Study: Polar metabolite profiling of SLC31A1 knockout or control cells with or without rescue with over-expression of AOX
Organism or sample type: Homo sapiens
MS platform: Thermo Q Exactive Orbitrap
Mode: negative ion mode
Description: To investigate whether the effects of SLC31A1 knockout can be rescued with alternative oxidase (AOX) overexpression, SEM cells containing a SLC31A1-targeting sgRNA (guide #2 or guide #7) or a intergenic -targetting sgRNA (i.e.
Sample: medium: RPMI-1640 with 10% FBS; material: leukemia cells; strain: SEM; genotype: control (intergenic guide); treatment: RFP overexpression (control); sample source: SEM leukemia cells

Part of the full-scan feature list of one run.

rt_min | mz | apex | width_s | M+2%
11.98 | 153.947 | 3.2e5 | 17 | -
11.98 | 112.988 | 3.1e5 | 5 | -
11.98 | 449.094 | 1.4e5 | 30 | -
11.98 | 124.998 | 1.3e5 | 17 | -
11.98 | 138.002 | 1.1e5 | 6 | -
11.98 | 168.013 | 7.8e4 | 12 | -
11.98 | 221.030 | 7.4e4 | 5 | -
11.98 | 445.024 | 6.8e4 | 5 | -
12.00 | 338.990 | 4.0e5 | 18 | -
12.01 | 333.047 | 1.5e6 | 29 | -
12.01 | 128.035 | 1.0e6 | 17 | -
12.01 | 453.089 | 8.0e5 | 56 | -
12.01 | 247.010 | 5.9e5 | 9 | -
12.01 | 226.018 | 5.2e5 | 49 | -
12.01 | 359.026 | 4.9e5 | 16 | -
12.01 | 321.047 | 4.2e5 | 26 | -
12.01 | 153.987 | 2.4e5 | 6 | -
12.01 | 96.009 | 1.3e5 | 159 | -
12.01 | 604.072 | 1.3e5 | 10 | -
12.01 | 491.105 | 1.3e5 | 15 | -
12.01 | 145.051 | 1.2e5 | 350 | -
12.01 | 236.998 | 1.1e5 | 16 | -
12.01 | 361.078 | 8.1e4 | 8 | -
12.01 | 278.060 | 7.4e4 | 8 | -
12.01 | 233.155 | 7.1e4 | 5 | -
12.01 | 424.082 | 7.1e4 | 12 | -
12.03 | 306.986 | 1.3e6 | 3 | -
12.03 | 257.982 | 9.7e5 | 3 | -
12.03 | 259.986 | 1.6e5 | 3 | -
12.03 | 260.993 | 8.2e4 | 6 | -
12.03 | 276.987 | 8.1e4 | 6 | -
12.04 | 185.009 | 1.8e5 | 12 | -
12.04 | 201.040 | 1.3e5 | 15 | -
12.04 | 357.047 | 1.1e5 | 22 | -
12.04 | 470.088 | 1.0e5 | 5 | -
12.04 | 198.008 | 9.6e4 | 6 | -
12.04 | 439.074 | 8.1e4 | 17 | -
12.06 | 535.095 | 7.2e4 | 48 | -
12.06 | 335.062 | 4.8e5 | 76 | -
12.06 | 212.003 | 4.7e5 | 131 | -
12.06 | 291.036 | 3.0e5 | 54 | -
12.06 | 182.994 | 1.2e5 | 12 | -
12.06 | 493.064 | 1.1e5 | 11 | -
12.06 | 171.030 | 1.1e5 | 14 | -
12.06 | 112.999 | 1.1e5 | 343 | -
12.06 | 78.959 | 9.4e4 | 14 | -
12.06 | 274.057 | 8.3e4 | 11 | -
12.06 | 230.986 | 8.0e4 | 6 | -
12.06 | 249.026 | 8.0e4 | 13 | -
12.06 | 143.035 | 7.6e4 | 117 | -
12.06 | 627.110 | 7.3e4 | 21 | -
12.06 | 539.127 | 6.7e4 | 21 | -
12.09 | 469.085 | 2.4e5 | 23 | -
12.09 | 71.014 | 1.9e5 | 40 | -
12.09 | 138.002 | 1.1e5 | 28 | -
12.09 | 171.988 | 9.9e4 | 28 | -
12.09 | 169.008 | 9.3e4 | 8 | -
12.09 | 140.035 | 8.8e4 | 12 | -
12.11 | 128.035 | 9.7e5 | 20 | -
12.11 | 112.988 | 3.6e5 | 224 | -
12.11 | 229.977 | 2.1e5 | 3 | -
12.11 | 481.978 | 1.8e5 | 15 | -
12.11 | 154.048 | 1.7e5 | 8 | -
12.11 | 485.023 | 1.5e5 | 11 | -
12.11 | 193.008 | 1.3e5 | 261 | -
12.11 | 174.013 | 1.1e5 | 17 | -
12.11 | 185.112 | 1.1e5 | 346 | -
12.11 | 123.057 | 8.5e4 | 55 | -
12.11 | 241.036 | 8.2e4 | 20 | -
12.11 | 171.067 | 8.2e4 | 337 | -
12.11 | 393.032 | 8.2e4 | 3 | -
12.11 | 100.988 | 7.9e4 | 9 | -
12.11 | 142.051 | 6.8e4 | 20 | -
12.11 | 273.062 | 6.6e4 | 9 | -
12.11 | 251.470 | 6.6e4 | 19 | -
12.14 | 461.058 | 8.3e5 | 17 | -
12.14 | 87.009 | 6.3e5 | 11 | -
12.14 | 484.026 | 8.7e4 | 8 | -
12.14 | 150.002 | 7.7e4 | 165 | -
12.14 | 94.030 | 7.5e4 | 6 | -
12.14 | 120.999 | 6.9e4 | 105 | -
12.16 | 263.041 | 1.9e5 | 26 | -
12.16 | 173.009 | 1.5e6 | 18 | -
12.16 | 189.021 | 1.9e5 | 21 | -
12.16 | 385.063 | 8.7e4 | 27 | -
12.16 | 465.090 | 6.7e4 | 37 | -
12.19 | 249.062 | 7.8e4 | 11 | -
12.21 | 319.031 | 1.6e6 | 14 | -
12.21 | 362.042 | 1.1e6 | 15 | -
12.21 | 116.983 | 5.3e5 | 9 | -
12.21 | 421.044 | 4.0e5 | 12 | -
12.21 | 257.031 | 3.7e5 | 14 | -
12.21 | 559.098 | 2.0e5 | 17 | -
12.21 | 237.025 | 1.9e5 | 14 | -
12.21 | 287.041 | 1.6e5 | 25 | -
12.21 | 337.059 | 1.5e5 | 13 | -
12.21 | 420.048 | 1.1e5 | 11 | -
12.21 | 288.036 | 1.1e5 | 12 | -
12.21 | 86.025 | 8.5e4 | 345 | -
12.21 | 291.054 | 6.8e4 | 15 | -
